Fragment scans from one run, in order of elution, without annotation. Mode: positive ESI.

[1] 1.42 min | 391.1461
84.015 [377]
88.011 [50]
102.029 [38]
130.026 [999]
131.028 [47]
137.998 [65]
153.045 [65]
154.028 [127]
157.045 [47]
171.056 [181]
199.051 [44]
200.036 [108]
217.066 [310]
218.066 [29]

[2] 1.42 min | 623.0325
329.950 [49]
331.944 [110]
351.953 [56]
393.964 [168]
413.968 [85]
415.967 [124]
455.981 [150]
457.979 [62]
475.990 [184]
477.985 [327]
540.003 [934]
541.007 [79]
558.016 [298]
623.032 [999]

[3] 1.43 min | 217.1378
84.014 [406]
115.027 [248]
130.026 [369]
142.042 [257]
143.049 [99]
144.022 [149]
144.057 [899]
152.025 [111]
162.034 [135]
170.040 [999]
171.043 [309]
188.051 [501]
189.055 [180]
200.110 [352]

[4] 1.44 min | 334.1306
84.014 [47]
87.017 [32]
118.040 [79]
132.058 [37]
142.043 [46]
144.057 [109]
146.036 [399]
147.041 [76]
159.070 [151]
170.040 [40]
185.082 [37]
188.052 [999]
189.056 [85]
225.085 [96]

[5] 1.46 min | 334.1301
84.014 [62]
118.040 [79]
130.027 [69]
130.042 [76]
132.056 [71]
142.045 [36]
144.058 [120]
146.039 [742]
159.071 [204]
170.040 [66]
188.052 [999]
189.055 [102]
193.986 [29]
225.086 [218]

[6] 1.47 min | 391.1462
84.015 [306]
88.010 [117]
102.028 [31]
130.026 [999]
131.029 [65]
137.998 [52]
153.044 [38]
154.029 [215]
157.046 [52]
171.057 [137]
199.051 [34]
200.037 [85]
217.065 [318]
218.067 [40]

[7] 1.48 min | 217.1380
84.015 [440]
115.029 [230]
130.025 [183]
142.042 [224]
143.050 [86]
144.022 [84]
144.058 [635]
152.027 [93]
162.034 [92]
170.040 [999]
171.043 [176]
180.036 [98]
188.051 [469]
200.110 [209]

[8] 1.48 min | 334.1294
84.014 [101]
118.039 [129]
132.057 [58]
143.050 [33]
144.057 [123]
146.037 [583]
147.041 [38]
159.070 [130]
170.040 [65]
188.052 [999]
189.056 [51]
205.051 [43]
205.079 [54]
225.087 [141]

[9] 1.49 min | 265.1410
70.034 [70]
72.050 [147]
93.040 [65]
103.026 [121]
107.022 [99]
116.045 [64]
120.056 [999]
136.040 [62]
146.036 [72]
149.966 [78]
165.034 [90]
188.049 [62]
202.068 [72]
218.065 [111]

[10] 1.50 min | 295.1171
84.015 [159]
103.027 [88]
107.022 [28]
120.055 [999]
121.058 [58]
130.026 [46]
131.025 [52]
136.052 [26]
149.037 [32]
166.065 [72]
186.072 [135]
187.075 [22]
232.080 [72]
278.090 [33]

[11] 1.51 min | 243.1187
85.000 [98]
124.087 [309]
126.067 [131]
128.082 [345]
138.066 [246]
152.085 [999]
153.089 [72]
179.098 [148]
187.057 [130]
210.095 [177]
215.090 [162]
225.078 [83]
228.062 [87]
241.140 [92]

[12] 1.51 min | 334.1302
84.014 [45]
117.042 [38]
118.040 [77]
130.023 [36]
132.059 [55]
142.043 [44]
144.057 [130]
146.037 [694]
147.041 [65]
159.069 [193]
170.040 [55]
188.052 [999]
189.056 [61]
225.084 [145]

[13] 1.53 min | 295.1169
84.015 [136]
103.028 [83]
107.022 [28]
120.055 [999]
121.058 [76]
130.026 [50]
131.025 [56]
136.052 [31]
149.037 [29]
166.065 [88]
186.072 [152]
232.082 [91]
278.087 [31]

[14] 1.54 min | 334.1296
80.019 [36]
84.015 [56]
95.021 [37]
118.039 [87]
130.025 [54]
132.057 [74]
144.020 [30]
144.058 [174]
146.037 [652]
147.042 [92]
159.069 [86]
188.051 [999]
189.055 [63]
225.088 [107]

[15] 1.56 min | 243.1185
84.999 [97]
124.087 [304]
126.067 [129]
128.083 [260]
138.068 [147]
152.085 [999]
153.088 [83]
179.098 [77]
182.062 [83]
187.056 [94]
210.095 [170]
215.089 [70]
225.109 [74]
228.063 [67]

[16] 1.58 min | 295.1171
84.015 [149]
103.027 [97]
107.023 [37]
120.055 [999]
121.059 [58]
130.025 [45]
131.024 [66]
136.053 [36]
149.037 [27]
166.065 [114]
186.072 [137]
232.082 [69]
278.090 [23]

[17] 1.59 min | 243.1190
84.999 [189]
124.087 [350]
126.067 [130]
128.082 [366]
138.067 [231]
150.070 [68]
152.084 [999]
179.098 [115]
182.062 [87]
187.056 [120]
210.094 [179]
215.090 [81]
225.072 [75]
228.062 [94]

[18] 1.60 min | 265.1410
72.049 [149]
77.006 [68]
84.999 [59]
98.035 [109]
98.948 [209]
103.028 [163]
104.032 [75]
107.022 [105]
120.056 [999]
130.978 [110]
161.038 [62]
202.100 [58]
204.082 [65]
205.056 [60]

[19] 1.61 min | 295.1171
84.015 [147]
103.027 [66]
107.022 [32]
120.055 [999]
121.059 [64]
130.026 [41]
131.025 [55]
149.037 [29]
166.065 [87]
186.073 [134]
232.081 [70]
278.090 [24]

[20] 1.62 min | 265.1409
72.050 [145]
86.068 [105]
98.949 [112]
103.025 [44]
105.041 [48]
110.038 [40]
119.060 [40]
120.055 [999]
121.060 [72]
130.975 [55]
136.038 [54]
148.993 [61]
175.100 [44]
218.065 [65]

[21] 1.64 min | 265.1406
72.050 [78]
79.026 [66]
98.948 [77]
103.027 [254]
104.030 [51]
105.043 [116]
120.055 [999]
121.054 [62]
134.041 [71]
136.037 [97]
161.038 [68]
164.050 [46]
166.063 [77]
219.069 [70]

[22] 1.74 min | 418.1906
72.049 [30]
132.056 [27]
137.000 [340]
151.037 [34]
194.024 [29]
194.063 [999]
195.067 [110]
196.067 [31]
208.073 [52]
265.138 [73]
266.152 [27]
282.168 [176]
400.182 [56]
418.194 [179]

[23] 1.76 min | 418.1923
86.068 [37]
112.086 [47]
136.999 [413]
138.003 [98]
140.044 [61]
193.080 [41]
194.062 [999]
195.062 [55]
208.081 [163]
265.139 [63]
266.143 [38]
282.170 [199]
400.181 [38]
418.189 [215]

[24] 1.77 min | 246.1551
70.033 [41]
84.999 [999]
86.067 [135]
105.043 [104]
139.072 [42]
144.079 [92]
153.089 [63]
156.070 [46]
159.055 [50]
187.077 [57]
188.048 [59]
216.049 [77]
230.113 [83]
246.158 [77]

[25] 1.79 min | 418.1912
72.047 [23]
86.065 [29]
136.999 [414]
138.004 [55]
193.079 [29]
194.063 [999]
195.066 [137]
208.077 [61]
209.082 [32]
221.033 [22]
265.140 [64]
282.166 [138]
283.173 [53]
418.191 [198]

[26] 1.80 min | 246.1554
84.052 [34]
84.999 [999]
86.067 [128]
103.026 [62]
128.080 [33]
144.078 [107]
152.085 [37]
153.089 [34]
187.079 [100]
188.053 [36]
188.085 [36]
216.053 [42]
244.091 [49]
246.155 [97]

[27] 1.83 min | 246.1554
70.036 [24]
84.999 [999]
86.002 [45]
86.068 [104]
105.045 [45]
129.048 [25]
138.070 [33]
144.078 [66]
152.086 [35]
153.088 [111]
187.077 [53]
200.091 [59]
229.065 [27]
244.091 [37]

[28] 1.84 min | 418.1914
130.022 [25]
136.999 [422]
138.008 [50]
194.063 [999]
195.065 [70]
196.067 [24]
208.081 [47]
211.089 [26]
265.139 [94]
266.145 [27]
282.167 [177]
283.169 [41]
337.193 [22]
418.193 [231]

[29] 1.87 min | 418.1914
72.049 [22]
137.000 [462]
138.003 [52]
193.079 [26]
194.062 [999]
195.065 [102]
208.080 [104]
211.087 [26]
265.141 [99]
266.143 [27]
282.168 [191]
400.177 [27]
401.171 [27]
418.189 [207]

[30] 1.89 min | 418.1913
112.087 [29]
137.000 [549]
138.004 [32]
194.062 [999]
195.067 [123]
208.078 [65]
265.142 [51]
282.168 [145]
283.177 [21]
418.193 [237]

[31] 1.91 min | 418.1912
136.999 [584]
138.003 [41]
194.063 [999]
195.066 [165]
208.079 [80]
209.083 [24]
265.140 [88]
282.170 [129]
283.169 [30]
400.176 [26]
418.193 [315]

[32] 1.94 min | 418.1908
137.000 [473]
138.003 [54]
194.062 [999]
195.065 [116]
208.080 [94]
209.081 [27]
265.142 [58]
266.144 [21]
282.169 [144]
283.172 [21]
418.190 [248]

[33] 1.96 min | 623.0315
331.944 [108]
351.953 [62]
353.948 [54]
393.964 [224]
413.970 [119]
415.968 [130]
455.983 [200]
457.977 [65]
475.991 [216]
477.986 [387]
540.004 [880]
541.007 [76]
558.014 [321]
623.032 [999]

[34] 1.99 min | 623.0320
269.924 [62]
289.934 [60]
331.944 [122]
351.951 [98]
393.963 [213]
413.971 [116]
415.966 [147]
455.982 [197]
475.992 [190]
477.986 [339]
540.005 [983]
541.006 [103]
558.016 [279]
623.033 [999]

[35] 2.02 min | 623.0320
269.923 [64]
289.932 [76]
331.943 [92]
351.951 [89]
393.963 [196]
413.970 [155]
415.966 [115]
455.982 [171]
475.990 [219]
477.986 [366]
540.004 [999]
541.007 [85]
558.014 [319]
623.031 [931]

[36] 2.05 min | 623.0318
289.932 [56]
331.944 [114]
351.951 [90]
393.963 [223]
413.971 [164]
415.966 [141]
455.984 [170]
457.979 [59]
475.991 [170]
477.985 [386]
540.004 [951]
541.004 [92]
558.015 [292]
623.032 [999]

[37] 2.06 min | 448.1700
99.028 [394]
120.055 [96]
127.026 [305]
130.025 [293]
140.046 [102]
145.038 [999]
153.045 [292]
157.047 [108]
177.012 [357]
181.040 [191]
199.054 [405]
208.117 [131]
256.076 [103]
337.200 [91]

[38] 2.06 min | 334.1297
84.015 [96]
114.029 [68]
118.038 [133]
132.055 [68]
144.056 [143]
146.037 [491]
147.040 [55]
158.038 [55]
159.070 [193]
188.051 [999]
189.054 [114]
205.079 [88]
225.084 [220]
317.167 [59]

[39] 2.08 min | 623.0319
289.932 [48]
331.944 [89]
351.950 [68]
393.964 [158]
413.973 [93]
415.964 [105]
455.982 [136]
457.974 [40]
475.989 [151]
477.985 [335]
540.004 [785]
541.008 [85]
558.017 [266]
623.031 [999]

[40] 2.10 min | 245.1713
84.998 [82]
86.067 [999]
91.026 [92]
102.063 [144]
105.043 [320]
123.095 [108]
159.062 [122]
169.082 [141]
187.059 [334]
200.087 [88]
215.092 [191]
225.075 [117]
228.062 [116]
243.085 [179]

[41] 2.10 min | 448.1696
99.028 [481]
100.031 [97]
127.026 [145]
130.025 [397]
140.045 [104]
145.038 [999]
153.044 [267]
157.045 [129]
177.014 [391]
177.995 [97]
181.041 [200]
195.025 [165]
199.053 [450]
256.079 [108]

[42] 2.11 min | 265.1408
70.031 [81]
72.049 [154]
105.042 [120]
116.046 [98]
120.055 [999]
121.056 [80]
136.038 [105]
146.038 [87]
166.063 [101]
175.043 [156]
200.048 [88]
202.066 [87]
218.067 [97]
220.118 [98]

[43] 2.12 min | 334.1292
84.014 [54]
118.040 [53]
130.038 [62]
132.056 [101]
144.058 [150]
146.038 [587]
147.040 [107]
159.072 [212]
170.039 [71]
184.111 [96]
188.052 [999]
189.054 [167]
205.051 [58]
225.086 [98]

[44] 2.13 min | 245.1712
84.999 [226]
86.067 [999]
87.069 [86]
105.042 [174]
120.053 [134]
131.061 [107]
159.060 [139]
179.062 [74]
187.055 [488]
215.053 [86]
215.091 [250]
225.075 [105]
228.062 [241]
243.087 [234]

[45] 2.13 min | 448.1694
84.015 [93]
99.028 [390]
127.026 [126]
130.025 [456]
131.028 [86]
145.038 [999]
153.044 [154]
157.047 [70]
173.042 [81]
177.013 [393]
177.997 [90]
181.042 [109]
199.052 [377]
256.079 [132]

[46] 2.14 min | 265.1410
72.050 [337]
107.023 [106]
116.044 [103]
120.056 [999]
130.976 [91]
132.058 [91]
136.040 [192]
162.032 [100]
166.065 [133]
171.058 [86]
175.042 [116]
176.048 [130]
202.069 [110]
218.067 [86]

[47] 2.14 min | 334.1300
84.015 [97]
86.067 [48]
118.040 [77]
130.026 [86]
132.056 [108]
144.058 [171]
146.038 [713]
147.046 [66]
159.072 [214]
163.018 [49]
170.039 [61]
188.051 [999]
189.056 [168]
225.087 [178]

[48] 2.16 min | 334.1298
110.043 [86]
132.055 [105]
140.010 [64]
143.049 [67]
144.058 [144]
146.037 [598]
147.039 [132]
148.052 [66]
159.071 [246]
170.041 [137]
173.108 [54]
188.051 [999]
189.056 [182]
225.083 [180]

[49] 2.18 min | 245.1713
69.039 [200]
84.053 [79]
84.999 [210]
86.067 [999]
102.064 [178]
142.054 [88]
152.085 [304]
179.066 [83]
187.056 [333]
215.090 [192]
216.090 [88]
228.060 [148]
229.063 [102]
243.090 [162]

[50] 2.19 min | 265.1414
70.032 [63]
72.049 [252]
103.028 [93]
107.021 [54]
120.056 [999]
128.024 [63]
130.975 [89]
162.035 [91]
166.064 [79]
175.045 [143]
176.050 [63]
204.084 [92]
218.062 [112]
220.115 [88]

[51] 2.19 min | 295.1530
81.041 [59]
91.025 [132]
119.023 [210]
120.028 [37]
121.073 [27]
123.058 [45]
129.078 [29]
136.052 [999]
137.055 [59]
149.076 [29]
175.051 [27]
189.069 [31]
218.063 [39]
295.155 [36]

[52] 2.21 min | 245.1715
69.038 [102]
82.982 [87]
84.051 [98]
86.067 [999]
105.043 [71]
128.082 [82]
136.038 [62]
152.084 [102]
154.052 [99]
166.063 [58]
187.057 [328]
215.089 [245]
228.061 [195]
243.087 [144]

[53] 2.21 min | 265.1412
72.050 [327]
103.028 [76]
116.044 [83]
120.055 [999]
121.059 [78]
146.036 [71]
166.066 [188]
175.044 [228]
176.049 [66]
202.066 [72]
204.083 [136]
218.066 [175]
220.118 [75]
248.117 [86]

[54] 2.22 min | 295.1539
91.026 [132]
92.026 [27]
103.027 [25]
107.023 [36]
119.024 [255]
120.026 [24]
120.057 [44]
132.059 [26]
132.082 [25]
133.076 [44]
136.052 [999]
137.054 [90]
218.066 [26]
295.157 [33]

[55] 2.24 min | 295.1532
86.066 [53]
91.009 [44]
91.026 [204]
105.044 [52]
119.024 [167]
120.053 [69]
123.016 [47]
129.077 [45]
131.064 [48]
136.052 [999]
158.974 [37]
189.028 [37]
202.089 [39]
218.063 [87]

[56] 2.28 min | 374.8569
84.052 [115]
86.068 [102]
103.026 [77]
120.055 [999]
121.057 [95]
129.077 [144]
130.062 [147]
147.089 [117]
199.163 [164]
219.133 [75]
248.144 [82]
255.096 [73]
272.122 [92]
373.176 [84]

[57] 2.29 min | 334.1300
84.016 [109]
118.039 [126]
130.039 [61]
132.056 [94]
142.043 [38]
144.058 [174]
146.037 [696]
147.041 [57]
148.053 [44]
159.069 [191]
170.039 [95]
188.052 [999]
189.054 [98]
225.087 [168]

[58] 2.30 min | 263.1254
85.000 [65]
103.028 [194]
104.027 [60]
105.006 [50]
105.043 [58]
107.022 [51]
116.044 [388]
120.055 [999]
121.059 [98]
147.058 [52]
172.055 [54]
175.040 [69]
218.063 [101]
220.116 [80]

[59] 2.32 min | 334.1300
84.014 [74]
118.040 [95]
130.026 [36]
130.039 [35]
132.057 [54]
142.042 [33]
144.058 [133]
146.037 [667]
147.041 [74]
159.070 [173]
170.040 [71]
188.051 [999]
189.054 [78]
225.085 [131]

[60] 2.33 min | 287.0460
86.066 [100]
91.025 [170]
103.028 [111]
105.042 [227]
121.039 [918]
135.002 [152]
148.030 [398]
149.037 [563]
151.001 [295]
152.007 [202]
153.014 [999]
154.019 [154]
155.010 [102]
178.995 [197]

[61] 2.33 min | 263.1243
70.033 [34]
84.053 [29]
86.068 [45]
91.026 [33]
103.027 [142]
105.043 [36]
110.045 [58]
116.045 [225]
117.044 [30]
120.056 [999]
121.060 [119]
133.034 [38]
143.059 [36]
175.043 [56]

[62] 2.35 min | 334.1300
84.015 [74]
118.040 [76]
130.025 [40]
132.057 [56]
142.043 [22]
144.058 [162]
146.037 [613]
147.040 [52]
159.071 [175]
170.039 [69]
188.052 [999]
189.055 [96]
205.079 [24]
225.087 [183]

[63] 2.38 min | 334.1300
84.015 [57]
118.039 [81]
130.025 [50]
132.057 [57]
144.058 [143]
146.037 [636]
147.040 [54]
159.070 [146]
170.039 [65]
188.051 [999]
189.055 [92]
205.078 [25]
225.086 [143]
226.089 [21]

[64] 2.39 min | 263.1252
70.034 [113]
103.027 [129]
105.044 [48]
107.022 [28]
112.060 [52]
116.045 [256]
120.055 [999]
121.058 [48]
124.015 [40]
161.047 [44]
176.086 [30]
220.118 [63]
230.114 [81]
261.146 [40]

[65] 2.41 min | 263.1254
70.033 [79]
84.052 [58]
93.041 [36]
103.026 [126]
116.045 [181]
120.055 [999]
130.042 [37]
130.978 [29]
132.056 [29]
144.021 [29]
146.036 [34]
173.061 [32]
220.118 [43]
230.111 [75]

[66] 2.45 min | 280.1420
70.032 [51]
84.998 [420]
91.025 [123]
103.028 [110]
105.043 [83]
107.020 [57]
110.043 [60]
120.055 [999]
121.042 [49]
121.060 [64]
129.077 [100]
144.078 [61]
166.063 [54]
280.144 [89]

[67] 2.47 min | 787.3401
113.046 [151]
131.057 [334]
226.104 [111]
257.099 [547]
275.112 [280]
369.167 [132]
387.182 [362]
405.194 [213]
513.216 [279]
514.221 [111]
531.228 [295]
532.232 [154]
661.303 [236]
787.337 [999]

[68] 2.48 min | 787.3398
86.030 [185]
131.057 [489]
149.070 [127]
226.103 [152]
257.099 [616]
275.110 [312]
369.168 [134]
383.138 [117]
387.177 [339]
405.191 [247]
513.218 [266]
531.226 [271]
661.303 [193]
787.337 [999]

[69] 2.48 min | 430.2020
86.067 [90]
130.026 [51]
135.081 [149]
163.079 [107]
164.085 [131]
167.073 [58]
185.145 [53]
192.083 [161]
209.087 [195]
224.112 [999]
225.114 [114]
250.131 [81]
268.140 [808]
269.142 [127]

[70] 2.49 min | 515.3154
86.067 [413]
120.055 [103]
129.041 [301]
155.061 [148]
161.070 [264]
199.162 [999]
200.086 [389]
201.105 [145]
218.097 [128]
227.159 [501]
242.135 [133]
289.137 [160]
355.225 [143]
426.260 [114]

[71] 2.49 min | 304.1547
72.049 [109]
123.018 [86]
123.056 [70]
130.040 [70]
132.057 [204]
144.057 [114]
146.037 [345]
147.039 [49]
159.070 [250]
170.040 [95]
188.052 [999]
189.054 [94]
205.080 [112]
285.139 [71]

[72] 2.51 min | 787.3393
86.031 [98]
113.045 [115]
127.015 [113]
131.057 [542]
257.099 [634]
275.111 [300]
383.137 [92]
387.180 [376]
405.191 [250]
513.217 [225]
531.227 [398]
532.229 [111]
661.305 [218]
787.338 [999]

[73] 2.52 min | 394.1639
86.031 [268]
99.017 [662]
109.002 [101]
113.044 [72]
114.028 [211]
120.055 [83]
127.014 [999]
131.057 [892]
149.069 [106]
226.102 [95]
229.102 [90]
257.099 [260]
275.111 [93]
387.182 [192]

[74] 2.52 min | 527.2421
102.028 [84]
132.041 [236]
132.077 [58]
173.110 [61]
188.072 [165]
197.110 [87]
206.085 [808]
207.088 [120]
243.118 [276]
261.131 [367]
262.131 [58]
347.172 [90]
365.184 [999]
366.187 [251]

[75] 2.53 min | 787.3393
86.031 [154]
127.015 [131]
131.057 [660]
229.102 [251]
257.099 [715]
275.111 [377]
369.168 [138]
383.136 [185]
387.180 [443]
405.192 [276]
513.216 [275]
531.226 [380]
661.304 [241]
787.338 [999]

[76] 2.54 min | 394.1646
81.004 [131]
86.030 [228]
86.068 [288]
99.016 [732]
114.029 [163]
120.056 [340]
127.014 [999]
129.078 [150]
131.058 [659]
157.049 [133]
229.102 [508]
257.095 [174]
275.112 [140]
387.177 [363]

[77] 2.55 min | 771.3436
196.078 [139]
241.104 [62]
257.100 [161]
259.114 [119]
371.185 [126]
377.137 [999]
378.141 [205]
389.195 [80]
497.220 [98]
498.225 [59]
515.232 [186]
516.236 [59]
645.314 [117]
771.346 [292]

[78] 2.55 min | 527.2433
102.028 [102]
132.042 [205]
132.078 [64]
188.073 [138]
197.110 [63]
206.085 [999]
207.088 [92]
215.121 [58]
218.065 [52]
243.119 [245]
261.131 [403]
262.135 [76]
365.184 [871]
366.188 [188]

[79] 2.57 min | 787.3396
86.031 [98]
131.057 [257]
229.101 [537]
257.099 [330]
275.111 [376]
383.137 [171]
387.182 [382]
405.193 [174]
513.215 [402]
514.217 [100]
531.229 [496]
532.232 [105]
661.305 [171]
787.337 [999]

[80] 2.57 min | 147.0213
65.006 [157]
74.992 [36]
79.024 [32]
91.025 [999]
92.029 [30]
93.042 [24]
111.018 [46]
118.017 [54]
119.024 [310]
121.995 [22]
129.018 [38]
147.020 [40]

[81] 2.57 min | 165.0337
65.006 [78]
77.009 [26]
91.026 [999]
92.030 [33]
95.023 [34]
103.027 [39]
105.021 [25]
105.043 [75]
119.024 [842]
120.027 [71]
123.020 [36]
147.021 [534]
148.025 [51]

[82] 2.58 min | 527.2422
86.068 [104]
102.028 [65]
129.078 [100]
132.041 [224]
188.074 [99]
197.112 [70]
206.085 [819]
207.088 [125]
243.120 [146]
244.117 [56]
261.130 [296]
329.161 [66]
365.185 [999]
366.185 [218]

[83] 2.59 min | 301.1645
80.020 [41]
84.015 [42]
91.026 [37]
94.036 [41]
102.027 [154]
133.077 [56]
138.068 [135]
156.044 [179]
182.099 [40]
210.132 [43]
212.109 [35]
284.136 [999]
285.140 [104]
301.164 [77]

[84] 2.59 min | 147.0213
65.007 [267]
81.040 [25]
82.951 [36]
91.025 [999]
92.029 [28]
103.026 [33]
118.040 [24]
119.024 [303]
121.016 [28]
123.990 [28]
129.019 [80]
130.026 [26]
147.021 [87]

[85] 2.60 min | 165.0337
65.007 [42]
77.007 [51]
79.025 [20]
91.025 [999]
92.029 [48]
95.020 [33]
103.027 [66]
105.042 [52]
119.024 [924]
120.027 [60]
120.057 [32]
123.018 [20]
147.021 [450]
148.025 [54]

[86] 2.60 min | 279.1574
86.067 [149]
93.042 [24]
103.027 [103]
120.055 [999]
121.059 [52]
130.040 [21]
166.064 [24]

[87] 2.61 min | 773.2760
86.031 [37]
243.074 [60]
257.107 [25]
371.186 [32]
375.123 [105]
377.138 [999]
378.140 [250]
379.143 [27]
497.219 [32]
509.182 [70]
515.237 [62]
645.306 [36]
771.349 [95]
771.455 [30]

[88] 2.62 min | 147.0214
65.006 [129]
74.993 [22]
84.929 [24]
89.011 [24]
91.025 [999]
105.044 [32]
105.991 [26]
118.016 [40]
119.023 [224]
121.014 [35]
123.991 [21]
129.021 [34]
147.021 [53]

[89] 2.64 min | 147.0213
65.006 [248]
74.992 [70]
77.007 [31]
80.961 [23]
86.068 [24]
91.025 [999]
92.029 [87]
98.977 [26]
101.011 [27]
116.965 [26]
119.024 [267]
120.026 [23]
129.020 [47]
147.021 [45]

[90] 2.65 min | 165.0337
65.007 [94]
91.026 [999]
92.029 [57]
95.021 [53]
103.028 [23]
105.018 [33]
105.043 [45]
119.024 [910]
120.029 [82]
147.021 [537]
148.025 [46]

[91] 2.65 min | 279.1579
69.038 [77]
84.051 [93]
86.067 [999]
103.027 [100]
110.044 [71]
119.024 [83]
120.055 [888]
121.061 [185]
123.020 [74]
146.037 [102]
147.021 [166]
166.065 [184]
200.053 [76]
249.108 [80]

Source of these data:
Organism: Craterellus tubaeformis
Instrument: impact HD
Extract: methanol
Setting: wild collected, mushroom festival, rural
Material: mushroom fruiting body tissue
Dataset: Mount Pisgah Mushrooms 2019 Samples
